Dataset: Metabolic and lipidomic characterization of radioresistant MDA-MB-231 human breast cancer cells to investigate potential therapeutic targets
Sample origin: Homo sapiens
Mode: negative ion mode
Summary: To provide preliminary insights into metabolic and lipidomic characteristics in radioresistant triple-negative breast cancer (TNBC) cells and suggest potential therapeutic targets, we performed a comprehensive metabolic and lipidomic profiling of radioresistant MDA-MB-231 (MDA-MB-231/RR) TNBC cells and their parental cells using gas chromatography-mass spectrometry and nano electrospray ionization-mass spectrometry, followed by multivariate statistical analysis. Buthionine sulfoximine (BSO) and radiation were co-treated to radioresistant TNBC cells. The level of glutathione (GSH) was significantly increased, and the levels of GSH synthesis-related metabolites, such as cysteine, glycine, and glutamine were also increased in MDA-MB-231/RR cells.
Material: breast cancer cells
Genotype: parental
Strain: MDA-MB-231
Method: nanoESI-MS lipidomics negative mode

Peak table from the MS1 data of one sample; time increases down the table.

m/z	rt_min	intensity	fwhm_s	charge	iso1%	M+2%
722.6	0.22	2.0e3	3	-	-	-
566.8	0.22	5.0e3	3	-	-	-
551.4	0.22	2.6e3	3	-	-	-
1066.1	0.22	2.3e3	4	-	-	-
1062.2	0.22	2.1e3	1	1	84	-
568.1	0.22	5.0e3	3	1	47	-
534.4	0.22	4.8e3	2	-	-	-
512.1	0.22	2.8e3	6	-	-	-
835.2	0.22	2.6e3	1	-	-	-
862.7	0.22	2.5e3	4	-	-	-
577.1	0.22	2.6e3	10	-	-	-
816.6	0.22	2.4e3	2	-	-	-
840.4	0.22	2.2e3	2	-	-	-
719.8	0.22	2.1e3	1	-	-	-
625.3	0.22	1.9e3	7	-	-	-
537.9	0.22	4.9e3	8	-	-	-
606.8	0.22	4.2e3	2	-	-	-
508.7	0.22	3.5e3	1	-	-	-
618.1	0.22	2.9e3	7	-	-	-
581.4	0.22	2.3e3	7	-	-	-
577.5	0.22	2.2e3	2	-	-	-
509.1	0.23	5.2e3	8	-	-	-
598.2	0.23	2.7e3	10	-	-	-
1040.2	0.23	2.2e3	4	-	-	-
639.3	0.23	1.9e3	6	-	-	-
623.4	0.23	1.9e3	5	-	-	-
511.1	0.23	4.7e3	11	-	-	-
595.9	0.23	3.6e3	2	-	-	-
590.8	0.23	2.9e3	5	-	-	-
533.1	0.23	2.4e3	6	-	-	-
552.4	0.23	2.4e3	2	-	-	-
785.1	0.23	5.1e3	4	-	-	-
538.3	0.23	4.7e3	7	-	-	-
844.5	0.23	2.2e3	9	-	-	-
1068.5	0.23	2.1e3	5	-	-	-
574.0	0.23	1.9e3	1	-	-	-
1086.5	0.23	1.9e3	2	1	52	-
835.6	0.23	4.6e3	5	-	-	-
578.0	0.23	4.4e3	2	-	-	-
539.5	0.23	3.8e3	1	-	-	-
549.1	0.23	2.6e3	6	-	-	-
721.5	0.23	2.3e3	4	-	-	-
805.2	0.23	2.2e3	2	-	-	-
804.3	0.23	2.1e3	4	-	-	-
607.0	0.23	3.9e3	12	-	-	-
810.4	0.23	2.2e3	1	-	-	-
862.0	0.23	2.0e3	1	-	-	-
819.5	0.24	2.7e3	7	-	-	-
766.7	0.24	2.4e3	3	1	45	-
632.5	0.24	2.3e3	3	-	-	-
615.2	0.24	3.2e3	4	-	-	-
593.2	0.24	3.0e3	7	-	-	-
614.1	0.24	3.0e3	7	-	-	-
775.6	0.24	2.9e3	3	-	-	-
1038.8	0.24	2.7e3	4	-	-	-
579.6	0.24	2.3e3	3	-	-	-
821.6	0.24	2.0e3	4	-	-	-
718.6	0.24	4.2e3	6	1	63	-
808.9	0.24	4.0e3	5	-	-	-
615.7	0.24	3.5e3	5	-	-	-
512.4	0.24	2.4e3	3	-	-	-
642.1	0.24	2.2e3	9	-	-	-
1072.9	0.24	1.9e3	2	-	-	-
789.5	0.24	4.2e3	2	-	-	-
589.1	0.24	3.6e3	8	-	-	-
1042.5	0.24	2.1e3	2	1	69	-
641.9	0.24	2.0e3	5	1	61	-
610.2	0.25	5.1e3	2	-	-	-
1062.5	0.25	2.5e3	6	-	-	-
776.6	0.25	2.4e3	4	-	-	-
750.6	0.25	2.4e3	6	1	56	-
560.3	0.25	4.3e3	3	-	-	-
836.6	0.25	3.9e3	8	-	-	-
790.4	0.25	3.6e3	7	-	-	-
805.4	0.25	3.0e3	4	-	-	-
810.3	0.25	2.7e3	7	-	-	-
639.2	0.25	2.5e3	1	-	-	-
637.3	0.25	2.2e3	4	-	-	-
548.8	0.25	2.1e3	3	-	-	-
804.5	0.25	2.0e3	3	-	-	-
776.9	0.25	1.9e3	1	-	-	-
1036.6	0.25	1.9e3	11	-	-	-
582.6	0.25	4.9e3	6	-	-	-
567.1	0.25	3.8e3	13	-	-	-
632.3	0.25	2.8e3	10	-	-	-
540.1	0.25	2.8e3	8	-	-	-
581.1	0.25	2.3e3	5	-	-	-
631.4	0.25	2.1e3	6	-	-	-
758.2	0.25	4.2e3	3	-	-	-
579.3	0.25	3.2e3	2	-	-	-
757.6	0.25	2.7e3	3	-	-	-
619.2	0.25	2.3e3	6	-	-	-
778.5	0.25	2.2e3	4	-	-	-
749.5	0.25	2.2e3	7	-	-	-
1066.6	0.25	1.9e3	5	-	-	-
576.1	0.25	4.1e3	9	-	-	-
783.9	0.25	3.3e3	2	-	-	-
550.2	0.26	4.6e3	2	-	-	-
558.4	0.26	4.5e3	3	-	-	-
750.6	0.26	3.0e3	3	-	-	-
549.8	0.26	2.9e3	3	-	-	-
600.2	0.26	2.6e3	3	1	47	-
634.9	0.26	2.6e3	5	-	-	-
722.6	0.26	2.4e3	3	-	-	-
507.3	0.26	2.3e3	5	-	-	-
837.5	0.26	2.0e3	8	-	-	-
599.7	0.26	2.0e3	1	-	-	-
782.0	0.26	1.9e3	4	-	-	-
623.2	0.26	1.9e3	2	-	-	-
590.2	0.26	4.4e3	10	-	-	-
592.1	0.26	4.2e3	5	-	-	-
596.5	0.26	4.1e3	1	-	-	-
807.5	0.26	3.9e3	6	-	-	-
864.7	0.26	3.3e3	6	-	-	-
591.2	0.26	3.2e3	12	-	-	-
630.8	0.26	2.9e3	9	-	-	-
791.5	0.26	2.4e3	7	1	74	-
774.6	0.26	2.4e3	4	-	-	-
864.9	0.26	2.4e3	1	-	-	-
811.2	0.26	2.2e3	3	-	-	-
649.0	0.26	2.1e3	6	-	-	-
861.3	0.26	1.9e3	2	-	-	-
807.7	0.26	5.0e3	18	-	-	-
588.4	0.26	3.0e3	1	-	-	-
833.3	0.26	2.5e3	6	-	-	-
556.3	0.26	2.4e3	6	-	-	-
832.8	0.26	2.2e3	11	-	-	-
507.3	0.26	2.2e3	6	-	-	-
812.4	0.26	2.2e3	17	1	67	-
581.6	0.26	1.9e3	4	-	-	-
744.6	0.26	1.9e3	10	-	-	-
637.1	0.26	1.9e3	11	-	-	-
761.5	0.26	5.2e3	9	-	-	-
578.0	0.26	5.1e3	1	-	-	-
576.1	0.26	3.4e3	2	-	-	-
883.7	0.26	2.8e3	3	1	70	-
783.8	0.26	2.7e3	1	-	-	-
721.6	0.26	2.1e3	8	-	-	-
620.0	0.26	2.0e3	7	-	-	-
1087.9	0.26	1.9e3	8	-	-	-
613.1	0.26	4.4e3	3	-	-	-
835.9	0.26	3.5e3	4	-	-	-
618.7	0.26	2.2e3	3	-	-	-
1068.5	0.26	2.1e3	17	-	-	-
759.7	0.27	5.1e3	1	-	-	-
508.9	0.27	4.8e3	3	-	-	-
818.5	0.27	4.0e3	4	-	-	-
552.2	0.27	3.3e3	5	-	-	-
581.1	0.27	3.0e3	2	-	-	-
718.7	0.27	3.0e3	1	-	-	-
640.0	0.27	2.8e3	8	-	-	-
620.1	0.27	2.3e3	6	-	-	-
832.2	0.27	2.0e3	7	-	-	-
629.8	0.27	2.0e3	1	-	-	-
641.0	0.27	1.9e3	10	-	-	-
809.9	0.27	2.9e3	3	-	-	-
775.6	0.27	2.9e3	3	-	-	-
626.1	0.27	2.2e3	3	-	-	-
745.6	0.27	2.2e3	5	-	-	-
792.4	0.27	2.2e3	4	-	-	-
859.7	0.27	2.1e3	6	-	-	-
636.0	0.27	2.0e3	8	-	-	-
805.5	0.27	3.1e3	10	-	-	-
836.9	0.27	2.5e3	3	-	-	-
773.7	0.27	2.4e3	5	-	-	-
864.3	0.27	2.1e3	2	-	-	-
719.6	0.27	3.1e3	6	1	53	-
759.2	0.27	3.1e3	11	-	-	-
540.1	0.27	3.0e3	9	-	-	-
834.7	0.27	2.9e3	8	-	-	-
593.3	0.27	2.9e3	2	-	-	-
606.2	0.27	2.8e3	6	-	-	-
577.6	0.27	2.6e3	1	-	-	-
640.1	0.27	2.5e3	4	-	-	-
597.6	0.27	2.4e3	3	-	-	-
568.2	0.28	4.9e3	10	-	-	-
560.5	0.28	4.4e3	2	-	-	-
809.4	0.28	4.2e3	10	-	-	-
886.6	0.28	4.1e3	4	-	-	-
560.0	0.28	3.9e3	13	-	-	-
748.8	0.28	2.7e3	2	-	-	-
792.6	0.28	2.2e3	3	-	-	-
1064.5	0.28	2.1e3	10	-	-	-
1069.4	0.28	2.0e3	3	-	-	-
607.9	0.28	4.4e3	2	-	-	-
582.3	0.28	4.2e3	5	-	-	-
557.0	0.28	3.9e3	9	-	-	-
592.0	0.28	3.8e3	1	-	-	-
551.2	0.28	3.2e3	3	-	-	-
618.0	0.28	2.5e3	7	-	-	-
766.4	0.28	2.3e3	4	-	-	-
835.6	0.28	5.1e3	5	-	-	-
606.9	0.28	4.0e3	6	-	-	-
607.6	0.28	2.9e3	8	-	-	-
776.6	0.28	2.7e3	6	1	70	-
913.7	0.28	2.1e3	7	-	-	-
1062.3	0.28	2.1e3	9	-	-	-
749.7	0.28	3.2e3	7	-	-	-
834.4	0.28	3.1e3	5	-	-	-
809.9	0.28	2.7e3	3	1	74	-
590.7	0.28	2.7e3	2	-	-	-
816.5	0.28	2.3e3	5	1	57	-
1038.2	0.28	2.2e3	8	-	-	-
778.5	0.28	1.9e3	15	-	-	-
557.0	0.29	4.1e3	10	-	-	-
613.1	0.29	3.9e3	6	-	-	-
568.0	0.29	3.8e3	1	-	-	-
806.4	0.29	2.8e3	8	-	-	-
810.7	0.29	2.5e3	3	-	-	-
596.2	0.29	5.2e3	16	-	-	-
758.2	0.29	3.8e3	13	-	-	-
567.2	0.29	3.6e3	4	-	-	-
615.0	0.29	2.6e3	3	-	-	-
575.4	0.29	1.9e3	8	-	-	-
747.7	0.29	4.8e3	5	-	-	-
774.6	0.29	2.8e3	6	-	-	-
624.1	0.29	2.3e3	11	-	-	-
632.5	0.29	2.3e3	2	-	-	-
838.4	0.29	2.0e3	10	-	-	-
807.7	0.29	4.5e3	14	-	-	-
512.1	0.29	2.1e3	8	-	-	-
1066.9	0.29	2.1e3	3	1	73	-
634.5	0.30	2.2e3	1	-	-	-
621.1	0.30	2.2e3	10	-	-	-
721.7	0.30	1.9e3	2	-	-	-
1040.0	0.30	1.9e3	2	-	-	-
595.3	0.30	4.5e3	4	-	-	-
600.0	0.30	3.2e3	3	-	-	-
758.9	0.30	2.2e3	3	-	-	-
1014.4	0.30	2.1e3	5	-	-	-
565.8	0.30	5.1e3	2	-	-	-
582.4	0.30	5.0e3	9	-	-	-
818.4	0.30	3.4e3	4	-	-	-
640.1	0.30	3.0e3	5	-	-	-
864.7	0.30	3.0e3	3	-	-	-
1012.6	0.30	2.4e3	5	1	73	-
509.7	0.30	2.3e3	2	-	-	-
783.5	0.30	2.3e3	4	-	-	-
638.2	0.30	2.3e3	10	-	-	-
569.2	0.30	2.2e3	8	-	-	-
838.7	0.30	2.0e3	3	-	-	-
524.3	0.30	2.0e3	5	-	-	-
551.8	0.30	1.9e3	2	-	-	-
534.5	0.30	5.1e3	4	-	-	-
550.1	0.30	3.5e3	7	-	-	-
607.3	0.30	3.2e3	5	-	-	-
806.7	0.30	2.9e3	5	-	-	-
569.1	0.30	2.7e3	7	-	-	-
619.2	0.30	2.0e3	7	-	-	-
507.0	0.30	2.0e3	2	-	-	-
567.8	0.31	3.1e3	1	-	-	-
556.4	0.31	2.5e3	3	-	-	-
598.4	0.31	2.1e3	5	-	-	-
790.1	0.31	2.1e3	1	-	-	-
622.2	0.31	2.1e3	11	-	-	-
592.2	0.31	4.4e3	6	1	62	-
552.2	0.31	2.9e3	5	1	51	-
581.9	0.31	2.6e3	3	-	-	-
832.6	0.31	2.1e3	9	-	-	-
722.6	0.31	2.0e3	6	-	-	-
583.8	0.31	4.1e3	4	-	-	-
580.3	0.31	3.6e3	7	-	-	-
593.3	0.31	3.3e3	6	-	-	-
551.1	0.31	3.8e3	4	-	-	-
576.1	0.31	3.7e3	6	-	-	-
818.6	0.31	2.6e3	1	-	-	-
834.9	0.31	2.4e3	2	-	-	-
484.2	0.31	1.9e3	10	-	-	-
588.1	0.31	3.9e3	4	-	-	-
810.4	0.31	3.2e3	7	-	-	-
1066.8	0.31	3.0e3	4	-	-	-
1038.8	0.31	2.4e3	4	-	-	-
762.3	0.31	2.4e3	12	1	53	-
604.1	0.31	2.0e3	5	1	58	-
883.7	0.31	2.0e3	2	-	-	-
861.6	0.32	3.2e3	8	-	-	-
614.3	0.32	3.0e3	5	-	-	-
617.1	0.32	2.8e3	4	-	-	-
808.9	0.32	2.7e3	3	-	-	-
559.9	0.32	4.4e3	8	-	-	-
560.2	0.32	4.0e3	11	-	-	-
790.5	0.32	3.8e3	7	1	47	-
507.1	0.32	1.9e3	3	-	-	-
607.0	0.32	4.3e3	13	-	-	-
589.1	0.32	3.4e3	3	-	-	-
718.6	0.32	3.1e3	3	-	-	-
630.3	0.32	2.4e3	8	-	-	-
746.6	0.32	2.2e3	5	-	-	-
634.2	0.32	2.2e3	7	-	-	-
749.7	0.32	2.0e3	2	-	-	-
597.2	0.32	3.0e3	14	-	-	-
762.6	0.32	2.2e3	3	-	-	-
624.1	0.32	2.2e3	16	-	-	-
861.9	0.32	2.2e3	3	-	-	-
582.7	0.32	5.2e3	13	-	-	-
560.0	0.32	4.0e3	13	-	-	-
589.4	0.32	3.0e3	3	-	-	-
888.6	0.33	3.5e3	6	-	-	-
540.2	0.33	3.4e3	12	-	-	-
592.1	0.33	4.5e3	6	1	53	-
761.2	0.33	4.4e3	4	-	-	-
599.4	0.33	2.4e3	9	-	-	-
591.6	0.33	2.1e3	2	-	-	-
787.6	0.33	4.8e3	6	-	-	-
607.8	0.33	4.2e3	7	-	-	-
588.6	0.33	2.8e3	2	-	-	-
888.8	0.33	2.3e3	1	-	-	-
1043.7	0.33	2.0e3	1	-	-	-
631.4	0.33	2.0e3	3	-	-	-
642.3	0.33	1.9e3	3	-	-	-
808.4	0.33	4.3e3	9	-	-	-
577.8	0.33	3.8e3	5	-	-	-
549.1	0.33	2.5e3	9	-	-	-
834.4	0.33	2.5e3	8	-	-	-
599.6	0.33	2.4e3	9	-	-	-
512.3	0.33	2.2e3	3	-	-	-
1065.5	0.33	2.1e3	10	-	-	-
548.3	0.33	2.0e3	10	-	-	-
582.2	0.34	4.5e3	5	-	-	-
591.3	0.34	3.1e3	7	-	-	-
864.7	0.34	3.0e3	8	1	43	-
618.0	0.34	2.6e3	7	-	-	-
1014.4	0.34	2.6e3	2	-	-	-
889.7	0.34	2.4e3	6	-	-	-
635.1	0.34	2.2e3	8	-	-	-
745.6	0.34	2.0e3	8	-	-	-
609.2	0.34	5.1e3	2	-	-	-
581.9	0.34	3.7e3	4	-	-	-
819.5	0.34	2.8e3	5	1	66	-
816.4	0.34	2.6e3	6	1	42	-
773.6	0.34	2.1e3	5	-	-	-
911.8	0.34	2.0e3	2	-	-	-
594.9	0.34	4.0e3	6	-	-	-
558.0	0.34	3.5e3	5	-	-	-
600.2	0.34	2.9e3	9	1	48	-
1088.9	0.34	2.3e3	7	-	-	-
551.8	0.34	2.2e3	3	-	-	-
626.3	0.34	2.1e3	2	-	-	-
620.9	0.34	2.1e3	9	-	-	-
746.6	0.34	2.1e3	4	-	-	-
548.9	0.34	2.1e3	4	-	-	-
747.6	0.34	4.9e3	3	-	-	-
578.3	0.34	4.4e3	1	-	-	-
759.2	0.34	3.4e3	8	-	-	-
861.6	0.34	3.2e3	5	-	-	-
569.5	0.34	2.7e3	6	-	-	-
811.5	0.34	2.0e3	11	-	-	-
1030.7	0.34	1.9e3	2	-	-	-
580.3	0.35	4.0e3	7	1	60	-
560.0	0.35	3.8e3	13	-	-	-
818.6	0.35	3.5e3	2	-	-	-
775.6	0.35	3.2e3	8	-	-	-
806.4	0.35	2.7e3	9	-	-	-
508.4	0.35	2.6e3	1	-	-	-
832.6	0.35	2.3e3	9	-	-	-
721.6	0.35	2.2e3	5	-	-	-
636.9	0.35	2.2e3	6	-	-	-
1088.6	0.35	2.1e3	6	-	-	-
648.2	0.35	1.9e3	9	-	-	-
643.1	0.35	1.9e3	4	-	-	-
534.3	0.35	4.1e3	3	-	-	-
567.6	0.35	3.2e3	4	-	-	-
533.2	0.35	2.6e3	9	-	-	-
538.2	0.35	4.5e3	1	-	-	-
810.0	0.35	2.7e3	2	-	-	-
836.2	0.35	2.5e3	3	-	-	-
634.1	0.35	2.2e3	7	-	-	-
1039.3	0.35	2.1e3	5	-	-	-
622.9	0.35	2.0e3	7	-	-	-
620.4	0.35	1.9e3	3	-	-	-
808.5	0.35	4.4e3	7	-	-	-
558.5	0.35	3.6e3	1	-	-	-
551.2	0.35	3.6e3	5	-	-	-
614.2	0.35	3.5e3	6	-	-	-
634.8	0.35	2.4e3	7	-	-	-
757.5	0.35	2.3e3	2	-	-	-
862.7	0.35	2.1e3	6	-	-	-
814.6	0.35	2.1e3	3	-	-	-
552.2	0.35	3.1e3	11	-	-	-
758.7	0.35	2.9e3	3	-	-	-
591.7	0.35	2.7e3	1	-	-	-
552.6	0.35	2.5e3	2	-	-	-
804.5	0.35	2.0e3	7	-	-	-
586.4	0.36	5.1e3	2	-	-	-
862.6	0.36	2.1e3	2	-	-	-
1042.5	0.36	2.1e3	7	-	-	-
512.1	0.36	2.0e3	2	-	-	-
784.7	0.36	3.2e3	1	-	-	-
750.5	0.36	3.1e3	1	-	-	-
722.5	0.36	2.3e3	6	1	47	-
1067.3	0.36	2.3e3	9	-	-	-
616.2	0.36	4.9e3	10	-	-	-
613.2	0.36	3.5e3	8	-	-	-
508.6	0.36	2.4e3	1	-	-	-
615.0	0.36	2.0e3	1	-	-	-
591.8	0.36	3.3e3	1	-	-	-
790.4	0.36	3.2e3	7	-	-	-
1012.6	0.36	2.6e3	6	-	-	-
804.4	0.36	2.3e3	8	-	-	-
523.3	0.36	1.9e3	5	-	-	-
